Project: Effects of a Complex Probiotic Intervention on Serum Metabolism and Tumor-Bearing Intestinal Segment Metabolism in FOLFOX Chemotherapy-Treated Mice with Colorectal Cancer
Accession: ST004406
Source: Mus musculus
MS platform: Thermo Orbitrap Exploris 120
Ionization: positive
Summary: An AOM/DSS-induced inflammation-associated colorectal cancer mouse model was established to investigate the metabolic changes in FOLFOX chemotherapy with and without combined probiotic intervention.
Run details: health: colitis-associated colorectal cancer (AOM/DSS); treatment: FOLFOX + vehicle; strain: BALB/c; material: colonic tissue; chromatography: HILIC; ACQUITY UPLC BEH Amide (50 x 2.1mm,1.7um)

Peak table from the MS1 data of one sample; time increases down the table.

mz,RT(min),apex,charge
369.213,3.81,2.4e5,-
134.045,3.82,2.7e6,1
384.115,3.82,2.2e6,-
334.186,3.82,2.1e6,-
355.011,3.82,9.7e5,-
333.028,3.82,7.7e5,-
176.067,3.82,6.9e5,-
175.109,3.82,5.3e5,-
193.982,3.82,4.9e5,-
391.219,3.82,4.7e5,-
602.309,3.82,4.6e5,1
88.039,3.82,3.6e5,-
158.081,3.82,3.2e5,-
245.124,3.82,2.8e5,-
297.967,3.82,2.6e5,-
333.213,3.82,2.6e5,-
349.003,3.82,2.2e5,-
343.161,3.82,2.2e5,-
314.171,3.83,9.5e5,1
199.990,3.83,8.8e5,-
357.213,3.83,5.5e5,-
178.993,3.83,5.3e5,-
215.964,3.83,3.3e5,-
375.223,3.83,2.3e5,-
231.097,3.83,2.2e5,-
162.076,3.85,1.7e6,-
417.271,3.85,1.6e6,-
91.050,3.85,8.0e5,-
218.125,3.85,4.7e5,-
231.134,3.85,3.4e5,-
416.226,3.85,3.3e5,-
387.140,3.85,2.9e5,-
178.058,3.85,2.7e5,-
473.247,3.85,2.3e5,-
276.166,3.86,1.9e6,1
150.112,3.86,1.5e6,-
220.118,3.86,1.0e6,-
331.209,3.86,1.0e6,1
258.145,3.86,9.5e5,-
430.205,3.86,8.8e5,-
487.263,3.86,6.6e5,-
157.083,3.86,6.6e5,-
264.061,3.86,6.5e5,-
303.130,3.86,5.8e5,-
389.215,3.86,5.8e5,-
302.135,3.86,3.7e5,-
324.097,3.86,3.1e5,-
156.102,3.86,2.6e5,-
560.341,3.86,2.3e5,-
418.266,3.87,1.6e6,1
89.107,3.87,1.3e6,-
502.324,3.87,1.2e6,1
270.145,3.87,1.1e6,1
219.097,3.87,1.1e6,-
402.209,3.87,8.8e5,-
383.165,3.87,6.4e5,-
316.150,3.87,5.8e5,-
129.102,3.87,4.7e5,-
172.072,3.87,3.9e5,-
235.129,3.87,3.8e5,-
345.225,3.87,3.2e5,-
347.192,3.87,3.0e5,-
288.105,3.87,2.6e5,-
276.155,3.88,1.8e6,-
306.155,3.88,1.7e6,-
266.123,3.88,6.6e5,-
348.070,3.88,5.6e5,-
128.953,3.88,4.4e5,-
330.073,3.88,4.0e5,-
360.224,3.88,3.9e5,-
78.956,3.88,2.4e5,-
413.203,3.89,4.8e5,1
186.124,3.89,3.5e5,-
446.236,3.89,2.8e5,-
227.103,3.89,2.2e5,-
72.081,3.90,1.7e6,-
272.172,3.90,7.8e5,-
107.967,3.90,5.2e5,-
436.243,3.90,5.1e5,2
450.213,3.90,4.8e5,-
256.094,3.90,2.8e5,-
388.231,3.92,1.6e6,1
276.119,3.92,1.1e6,-
203.150,3.92,9.0e5,1
403.230,3.92,7.7e5,-
347.204,3.92,7.3e5,1
235.092,3.92,4.6e5,-
249.108,3.92,4.2e5,-
432.221,3.92,4.1e5,-
298.101,3.92,3.2e5,-
389.178,3.92,3.1e5,-
275.171,3.92,3.1e5,-
298.053,3.92,3.0e5,-
418.241,3.92,2.7e5,-
377.216,3.92,2.3e5,-
124.024,3.92,2.3e5,-
241.129,3.93,2.4e6,1
243.109,3.93,1.0e6,-
140.002,3.93,5.9e5,-
474.267,3.93,4.7e5,-
217.082,3.93,3.7e5,-
334.172,3.93,3.5e5,-
284.085,3.93,3.4e5,-
272.975,3.93,3.2e5,-
140.118,3.93,2.8e5,-
530.305,3.93,2.7e5,-
373.171,3.93,2.3e5,-
342.166,3.94,2.6e6,1
343.234,3.94,6.3e5,-
290.207,3.94,5.2e5,-
272.124,3.94,5.0e5,-
545.285,3.94,4.7e5,-
144.927,3.94,3.1e5,-
331.111,3.94,2.6e5,-
447.220,3.95,1.5e6,1
300.155,3.95,1.1e6,1
306.076,3.95,9.8e5,1
286.140,3.95,8.4e5,-
417.210,3.95,7.9e5,-
249.119,3.95,7.3e5,-
345.084,3.95,6.5e5,-
355.092,3.95,5.6e5,-
177.033,3.95,5.3e5,-
391.194,3.95,5.2e5,-
181.028,3.95,4.9e5,-
314.123,3.95,4.8e5,-
328.150,3.95,3.9e5,-
351.097,3.95,3.1e5,-
377.074,3.95,2.6e5,-
210.133,3.95,2.4e5,-
302.985,3.95,2.4e5,-
367.066,3.95,2.3e5,-
343.209,3.96,1.6e6,1
388.219,3.96,1.4e6,-
165.051,3.96,9.4e5,-
303.177,3.96,8.1e5,-
430.704,3.96,7.6e5,2
262.176,3.96,5.7e5,-
286.123,3.96,5.7e5,-
302.135,3.96,5.7e5,-
289.187,3.96,4.7e5,-
416.262,3.96,3.9e5,-
488.247,3.96,3.3e5,-
427.205,3.96,3.0e5,-
404.250,3.96,2.4e5,-
110.071,3.97,9.9e5,-
122.081,3.97,6.8e5,-
342.706,3.97,6.0e5,-
271.104,3.97,5.4e5,-
303.130,3.97,5.2e5,-
373.220,3.97,4.6e5,-
227.064,3.97,2.5e5,-
411.224,3.97,2.5e5,-
163.050,3.97,2.3e5,-
205.082,3.99,2.3e6,1
317.193,3.99,1.7e6,-
474.292,3.99,1.4e6,1
227.114,3.99,1.1e6,-
245.124,3.99,1.0e6,-
274.103,3.99,9.8e5,-
306.129,3.99,6.1e5,-
180.894,3.99,4.5e5,-
367.198,3.99,3.9e5,-
244.093,3.99,3.7e5,-
219.097,3.99,3.6e5,-
243.637,3.99,3.4e5,2
589.356,3.99,2.9e5,-
248.088,3.99,2.6e5,-
365.174,3.99,2.4e5,-
266.160,3.99,2.4e5,-
322.070,4.00,2.5e5,-
128.070,4.01,9.5e5,-
137.983,4.01,5.3e5,-
347.156,4.01,2.4e5,-
293.098,4.02,9.7e5,-
278.862,4.02,7.8e5,-
158.912,4.02,7.0e5,-
565.138,4.02,3.9e5,-
202.997,4.02,2.6e5,-
218.975,4.02,2.5e5,-
235.092,4.03,2.2e6,1
142.938,4.03,1.6e6,-
262.888,4.03,1.1e6,-
381.115,4.03,5.3e5,-
226.084,4.03,5.2e5,-
341.182,4.03,4.9e5,1
298.101,4.03,4.5e5,-
272.088,4.03,3.3e5,-
333.140,4.03,2.9e5,-
373.171,4.03,2.8e5,-
382.837,4.03,2.8e5,-
191.066,4.03,2.7e5,-
398.811,4.03,2.6e5,-
459.756,4.03,2.6e5,-
308.091,4.05,2.1e6,1
433.204,4.05,1.2e6,-
504.242,4.05,7.2e5,-
164.920,4.05,6.2e5,-
346.172,4.05,3.8e5,-
180.894,4.05,3.7e5,-
305.146,4.05,3.2e5,-
332.156,4.05,3.2e5,-
166.086,4.05,3.2e5,-
472.290,4.05,2.6e5,2
150.058,4.05,2.6e5,-
260.172,4.06,2.4e6,1
418.205,4.06,2.2e6,1
404.168,4.06,1.0e6,1
351.159,4.06,9.5e5,1
531.314,4.06,7.4e5,1
430.193,4.06,5.2e5,-
397.208,4.06,4.9e5,-
414.246,4.06,4.9e5,-
278.160,4.06,3.8e5,2
241.031,4.06,3.5e5,-
300.203,4.06,3.5e5,-
375.224,4.06,3.4e5,-
349.208,4.06,2.8e5,-
224.103,4.06,2.7e5,-
409.696,4.06,2.6e5,-
289.162,4.07,1.7e6,1
246.156,4.07,1.4e6,1
285.119,4.07,1.3e6,1
262.151,4.07,8.3e5,1
112.087,4.07,7.0e5,-
388.231,4.07,4.8e5,-
261.119,4.07,3.8e5,-
156.964,4.07,3.8e5,-
203.103,4.07,3.5e5,-
271.104,4.07,3.4e5,-
177.123,4.07,3.3e5,-
276.167,4.07,2.8e5,-
221.113,4.07,2.5e5,-
345.140,4.07,2.4e5,-
348.070,4.08,2.8e6,1
359.156,4.08,9.8e5,-
292.114,4.08,9.7e5,-
319.198,4.08,7.2e5,-
359.204,4.08,6.2e5,-
387.199,4.08,5.0e5,-
373.220,4.08,3.4e5,-
254.653,4.08,3.2e5,-
335.074,4.08,3.1e5,-
370.052,4.08,2.7e5,-
327.166,4.08,2.6e5,-
390.197,4.08,2.4e5,-
446.261,4.08,2.3e5,-
214.969,4.09,3.8e5,-
825.066,4.09,3.7e5,-
324.059,4.09,3.6e5,-
213.098,4.09,3.5e5,-
825.267,4.09,3.4e5,-
824.866,4.09,3.0e5,-
416.251,4.09,3.0e5,-
1031.082,4.09,2.7e5,-
300.179,4.09,2.6e5,-
1030.831,4.09,2.5e5,2
825.468,4.09,2.3e5,-
405.198,4.10,1.5e6,-
341.096,4.10,7.7e5,-
319.114,4.10,7.3e5,-
216.985,4.10,3.5e5,-
250.645,4.12,1.2e6,2
616.828,4.12,6.2e5,2
473.284,4.12,3.2e5,-
460.252,4.12,3.1e5,-
633.332,4.12,2.7e5,1
492.242,4.12,2.5e5,-
500.284,4.12,2.4e5,-
317.193,4.13,3.0e6,1
188.176,4.13,1.2e6,-
289.187,4.13,9.3e5,-
180.088,4.13,8.5e5,-
416.226,4.13,6.2e5,1
246.109,4.13,6.0e5,-
568.141,4.13,5.5e5,-
404.226,4.13,5.5e5,1
333.188,4.13,3.9e5,-
428.262,4.13,2.4e5,-
377.178,4.13,2.3e5,-
170.092,4.14,2.0e6,-
475.263,4.14,1.6e6,1
563.230,4.14,1.3e6,1
584.159,4.14,1.1e6,1
546.203,4.14,9.8e5,1
345.213,4.14,9.7e5,1
375.199,4.14,7.9e5,-
238.135,4.14,7.4e5,-
315.080,4.14,7.3e5,-
347.167,4.14,4.2e5,-
248.160,4.14,4.1e5,-
212.043,4.14,3.8e5,-
273.119,4.14,3.6e5,-
143.081,4.14,3.2e5,-
184.959,4.14,2.5e5,-
157.074,4.14,2.5e5,-
84.081,4.14,2.5e5,-
445.252,4.14,2.3e5,-
313.064,4.15,1.8e6,-
291.082,4.15,9.4e5,-
405.210,4.16,7.0e5,1
274.990,4.16,3.9e5,-
270.169,4.16,3.9e5,2
599.858,4.16,2.4e5,2
322.070,4.18,2.6e6,1
261.156,4.18,2.3e6,1
247.094,4.18,1.3e6,1
361.079,4.18,9.1e5,-
174.135,4.18,8.3e5,-
339.097,4.18,8.0e5,-
342.166,4.18,4.7e5,-
345.071,4.18,4.5e5,-
377.053,4.18,3.1e5,-
420.163,4.18,2.5e5,-
290.964,4.18,2.4e5,-
434.237,4.18,2.4e5,-
488.283,4.18,2.3e5,-
232.140,4.19,2.9e6,1
303.178,4.19,1.3e6,1
530.305,4.19,7.4e5,1
544.284,4.19,5.5e5,1
204.087,4.19,4.7e5,-
377.203,4.19,3.6e5,-
661.327,4.19,2.6e5,-
333.177,4.19,2.5e5,-
517.275,4.19,2.3e5,-
374.215,4.20,1.2e6,-
348.140,4.20,6.6e5,-
356.076,4.20,6.4e5,-
343.233,4.20,4.4e5,-
386.240,4.20,3.5e5,1
415.207,4.20,2.4e5,2
428.176,4.20,2.2e5,-
110.071,4.21,1.4e6,-
712.050,4.21,5.2e5,3
331.198,4.21,4.7e5,-
360.199,4.21,4.5e5,-
417.246,4.21,4.3e5,-
357.225,4.21,2.8e5,-
401.214,4.21,2.5e5,-
343.209,4.22,2.5e6,1
275.171,4.22,1.1e6,1
72.081,4.22,1.1e6,-
122.081,4.22,8.9e5,-
259.092,4.22,8.5e5,-
324.046,4.22,6.9e5,-
146.165,4.22,6.3e5,-
308.102,4.22,6.0e5,-
407.229,4.22,3.2e5,-
386.215,4.22,2.9e5,-
375.199,4.24,2.0e6,-
284.053,4.24,1.1e6,-
462.288,4.24,5.4e5,2
531.291,4.24,5.1e5,2
302.064,4.24,4.5e5,-
391.194,4.24,3.8e5,-
328.150,4.24,3.2e5,-
400.230,4.24,2.7e5,1
289.162,4.25,1.1e6,-
361.183,4.25,9.7e5,-
89.107,4.25,8.3e5,-
140.093,4.25,7.0e5,-
390.210,4.25,4.9e5,1
376.219,4.25,4.2e5,-
305.182,4.25,3.6e5,-
678.406,4.25,3.1e5,3
495.774,4.25,2.9e5,2
539.294,4.25,2.6e5,-
291.166,4.25,2.6e5,-
158.092,4.25,2.3e5,-
374.156,4.26,1.5e6,-
346.208,4.26,1.2e6,1
432.221,4.26,9.0e5,1
263.087,4.26,8.6e5,-
245.077,4.26,5.4e5,-
506.099,4.26,3.0e5,-
397.256,4.26,2.9e5,-
387.199,4.26,2.5e5,-
537.223,4.26,2.5e5,-
474.268,4.26,2.4e5,-
272.172,4.27,2.3e6,1
484.117,4.27,1.1e6,-
299.085,4.27,1.1e6,-
249.072,4.27,5.0e5,-
315.059,4.27,3.9e5,-
319.161,4.27,2.9e5,-
290.146,4.28,1.1e6,-
246.181,4.28,5.7e5,-
334.125,4.28,5.6e5,-
690.353,4.28,3.7e5,1
262.140,4.28,3.3e5,-
450.019,4.28,3.3e5,-
314.121,4.28,3.2e5,-
437.726,4.28,3.1e5,-
487.255,4.28,2.9e5,-
363.188,4.28,2.6e5,-
318.177,4.28,2.4e5,-
345.680,4.28,2.3e5,-
276.155,4.30,2.9e6,1
428.037,4.30,1.3e6,1
